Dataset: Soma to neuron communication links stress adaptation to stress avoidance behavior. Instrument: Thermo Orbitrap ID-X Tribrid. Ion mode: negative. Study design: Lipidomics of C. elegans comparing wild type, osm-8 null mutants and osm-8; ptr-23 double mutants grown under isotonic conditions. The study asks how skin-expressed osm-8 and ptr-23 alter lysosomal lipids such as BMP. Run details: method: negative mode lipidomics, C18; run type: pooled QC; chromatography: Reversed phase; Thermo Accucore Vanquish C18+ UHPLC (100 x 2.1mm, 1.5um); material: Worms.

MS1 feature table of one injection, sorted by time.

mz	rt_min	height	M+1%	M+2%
747.9797	19.11	6.5e4	-	-
943.7584	19.11	6.1e4	-	-
316.1481	19.11	5.8e4	-	-
469.2289	19.11	5.3e4	-	-
413.2905	19.11	4.9e4	-	-
800.6763	19.14	4.4e5	50	-
905.7446	19.14	1.2e5	-	-
754.6553	19.14	1.1e5	-	-
1042.7827	19.14	8.7e4	59	-
371.2798	19.14	6.4e4	-	-
355.1395	19.14	6.2e4	-	-
427.1969	19.14	5.9e4	-	-
481.2287	19.14	4.9e4	-	-
485.2389	19.14	4.9e4	-	-
711.6250	19.16	3.6e5	42	-
838.6217	19.16	3.1e5	-	-
760.4859	19.16	2.5e5	100	-
684.6057	19.16	7.7e4	-	-
761.9907	19.16	6.7e4	-	-
305.1240	19.16	4.7e4	-	-
773.6616	19.19	4.0e5	50	-
964.7726	19.19	2.4e5	70	-
746.6429	19.19	1.9e5	51	-
852.6901	19.19	1.4e5	-	-
390.1846	19.19	5.5e4	-	-
854.6630	19.21	2.9e5	69	-
990.7883	19.21	1.0e5	68	-
992.7666	19.24	1.1e5	56	-
1014.7888	19.24	1.0e5	-	-
954.7516	19.26	1.3e5	69	45
735.6139	19.26	9.1e4	-	-
313.0784	19.29	4.2e5	-	-
773.4936	19.29	3.7e5	95	-
1008.7974	19.29	2.0e5	66	-
297.0470	19.29	1.5e5	-	-
679.5876	19.29	1.5e5	-	-
941.7438	19.29	5.4e4	-	-
289.0928	19.29	4.7e4	-	-
982.7829	19.31	2.9e5	66	26
947.7541	19.31	8.3e4	-	-
